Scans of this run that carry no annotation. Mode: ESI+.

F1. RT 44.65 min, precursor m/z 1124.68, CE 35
767.45:10 863.40:31 864.55:35 882.42:14 898.55:17 899.56:17 949.63:21 994.57:57 995.52:94 1022.57:11 1037.71:39 1038.64:59 1061.77:15 1062.72:16 1065.53:584 1066.51:999 1067.62:83 1095.57:15 1096.59:26 1105.51:123 1106.50:273 1107.54:22

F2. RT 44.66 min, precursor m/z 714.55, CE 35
454.41:11 534.31:12 561.19:10 573.45:999 631.56:10 696.15:111

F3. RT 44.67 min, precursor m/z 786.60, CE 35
360.38:61 444.96:31 504.27:999 522.39:412 548.23:283 601.80:61 603.59:60 644.92:136 740.72:68 750.34:148 768.40:120

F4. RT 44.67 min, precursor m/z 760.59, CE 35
266.51:233 331.11:133 365.48:44 404.32:82 476.34:999 478.50:168 490.01:93 494.34:68 504.19:197 506.21:359 517.69:48 524.16:296 547.38:51 577.36:72 618.10:118 619.27:162 620.43:47 693.86:62 703.81:44 724.60:378

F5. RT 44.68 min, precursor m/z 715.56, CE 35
305.12:13 335.18:11 518.35:11 573.32:118 574.35:999 576.58:59 697.43:54

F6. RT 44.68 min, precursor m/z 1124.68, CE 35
768.41:12 863.49:26 864.53:29 881.54:14 898.49:16 899.52:15 948.52:16 949.64:23 967.52:12 994.50:56 995.49:84 1037.59:40 1038.61:48 1062.67:23 1065.49:522 1066.55:999 1067.53:60 1095.61:19 1096.55:25 1105.56:133 1106.60:258 1107.57:23

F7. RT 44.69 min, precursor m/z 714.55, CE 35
304.69:12 516.41:10 534.29:12 573.42:999 657.44:12 696.16:116 696.79:13

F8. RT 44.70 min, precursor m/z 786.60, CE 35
265.12:102 484.76:50 504.45:936 522.29:999 553.58:557 601.29:67 603.48:353 610.41:86 611.50:109 624.25:104 637.21:72 645.06:764 645.71:74 725.84:115 754.07:294 767.48:38 768.68:181

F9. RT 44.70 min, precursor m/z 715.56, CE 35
326.99:15 459.48:12 535.45:10 570.53:21 573.62:167 574.43:999 576.52:74 617.20:15 627.45:12 640.89:12 697.20:57

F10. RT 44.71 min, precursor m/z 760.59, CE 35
297.24:165 311.26:229 326.55:64 330.12:209 338.40:68 370.30:86 371.42:94 399.52:165 426.22:83 476.33:999 487.37:64 494.26:80 496.32:348 506.33:539 524.35:707 546.48:138 618.44:218 619.26:458 642.44:102 696.55:72 737.82:109 742.35:306

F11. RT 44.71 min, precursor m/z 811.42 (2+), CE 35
308.22:41 666.07:237 666.96:48 680.06:742 680.95:160 722.35:70 723.00:137 727.88:77 736.57:999 737.35:210 788.29:211 792.80:40 793.57:80 994.31:51 1065.35:103 1066.37:72 1164.45:180 1165.49:173 1166.49:62 1221.45:110 1222.39:103 1223.51:39

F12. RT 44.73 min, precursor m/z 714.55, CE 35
534.69:14 573.44:999 696.13:55 696.78:21

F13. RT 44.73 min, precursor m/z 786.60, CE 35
497.72:31 504.30:999 506.10:69 522.36:524 523.38:13 603.54:141 644.43:74 645.55:22 646.57:24 687.45:55 705.48:43 770.39:31 772.43:45

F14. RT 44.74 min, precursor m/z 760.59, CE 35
327.18:112 341.29:123 360.85:125 362.35:124 463.46:123 476.42:860 494.04:123 496.23:402 504.66:280 506.40:437 516.25:249 524.32:999 534.63:162 577.57:222 596.75:218 605.10:159 618.23:243 619.40:253 621.69:119 649.51:219 676.66:129 742.57:381

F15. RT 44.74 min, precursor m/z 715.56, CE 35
248.36:11 315.29:26 318.58:12 535.48:15 573.46:199 574.50:999 576.57:30 590.50:24 599.24:30 613.20:14 697.36:31

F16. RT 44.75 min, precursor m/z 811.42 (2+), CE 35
308.27:31 666.05:230 671.52:28 679.79:374 680.46:383 722.60:167 723.45:31 727.67:54 728.44:31 736.52:999 737.37:164 788.07:161 792.77:28 793.53:70 994.37:42 1065.37:88 1066.44:55 1164.43:207 1165.40:123 1166.41:45 1221.52:111 1222.48:80

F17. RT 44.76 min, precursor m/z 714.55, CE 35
321.12:12 516.63:14 534.53:16 573.33:999 696.17:145

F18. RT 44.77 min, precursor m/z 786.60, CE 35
315.24:194 317.40:63 320.24:98 338.27:104 372.33:73 388.47:107 453.43:41 461.15:188 476.36:88 504.29:999 509.42:124 522.24:471 548.35:53 553.62:45 574.86:84 601.48:45 603.60:185 660.48:103 708.24:37 723.61:187 761.35:128 767.21:118

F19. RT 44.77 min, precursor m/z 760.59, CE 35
261.99:154 294.90:243 407.35:189 451.79:96 476.38:105 496.48:257 504.43:158 506.24:402 522.26:111 524.24:999 534.18:290 575.15:127 577.76:386 597.49:239 604.57:191 619.50:359 668.34:244 681.52:189 714.62:391 721.55:635 724.22:158 742.32:269

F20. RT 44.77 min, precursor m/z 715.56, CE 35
360.18:17 503.63:10 504.50:12 519.28:12 572.71:25 573.55:199 574.50:999 576.38:23 590.70:26 607.81:14 616.46:11 697.26:57

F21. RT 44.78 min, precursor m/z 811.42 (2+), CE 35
666.10:286 679.75:375 680.43:653 722.59:250 723.43:48 727.52:86 728.39:52 736.23:565 736.96:999 737.86:47 788.14:201 788.89:64 793.46:136 994.35:68 995.39:54 1065.38:106 1066.40:101 1164.40:232 1165.36:228 1166.47:74 1221.48:125 1222.46:115

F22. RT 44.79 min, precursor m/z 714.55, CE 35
534.40:42 573.32:999 696.28:98

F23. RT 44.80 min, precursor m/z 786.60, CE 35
309.26:143 389.35:57 444.37:202 445.09:62 451.98:285 504.23:999 522.15:675 603.49:178 613.26:115 635.19:84 644.90:250 723.43:83

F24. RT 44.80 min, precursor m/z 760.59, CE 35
248.12:115 282.77:173 328.28:331 335.34:100 353.98:245 368.19:205 411.71:100 444.35:124 476.35:463 480.40:69 496.46:195 506.23:557 524.19:999 534.67:78 575.59:173 577.33:260 589.26:140 619.69:132 696.21:123 702.38:100 717.02:148 741.57:77

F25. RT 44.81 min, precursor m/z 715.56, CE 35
327.38:14 403.38:15 411.34:13 415.32:20 455.12:13 480.26:12 488.88:14 489.50:11 554.48:10 573.82:280 574.43:999 576.64:15 590.59:15 699.82:14

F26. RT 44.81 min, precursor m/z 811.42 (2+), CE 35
665.78:116 666.56:174 680.04:700 680.91:147 722.24:78 722.98:137 727.66:63 728.48:35 736.55:999 737.38:206 788.04:154 788.87:41 793.58:94 994.32:42 1065.38:78 1066.36:51 1164.45:190 1165.47:170 1166.42:48 1221.46:91 1222.48:74 1223.43:34

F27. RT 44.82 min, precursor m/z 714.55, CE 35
330.45:15 534.51:24 573.33:999 696.31:55

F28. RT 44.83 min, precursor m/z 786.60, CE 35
265.48:17 387.45:32 396.51:16 504.36:999 506.55:16 520.37:42 522.30:628 524.64:55 532.45:42 547.09:19 603.13:34 603.84:24 612.68:31 644.62:164 645.43:22 680.17:63 742.90:57 767.43:32 768.29:51

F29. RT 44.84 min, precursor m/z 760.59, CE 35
355.34:145 369.39:69 386.32:40 417.04:40 425.30:68 457.63:80 476.28:999 478.23:184 496.56:52 506.19:367 518.34:94 524.10:394 577.25:94 592.24:50 613.47:52 618.34:71 619.28:88 649.65:131 675.61:81 696.24:120 697.40:152 738.51:88

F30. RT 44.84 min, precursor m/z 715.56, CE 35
318.14:12 431.58:14 470.66:15 471.54:13 558.89:11 573.45:106 574.37:999 576.50:49 590.64:31 594.44:16 669.42:11 697.40:31 698.04:19

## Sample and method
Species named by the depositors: Spinacia oleracea
Acquired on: LTQ-FT (Thermo Fisher Scientific)
Run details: tissue: leaf; cultivar: Nihon; treatment: UV cut film; organism: Spinacia oleracea
Repository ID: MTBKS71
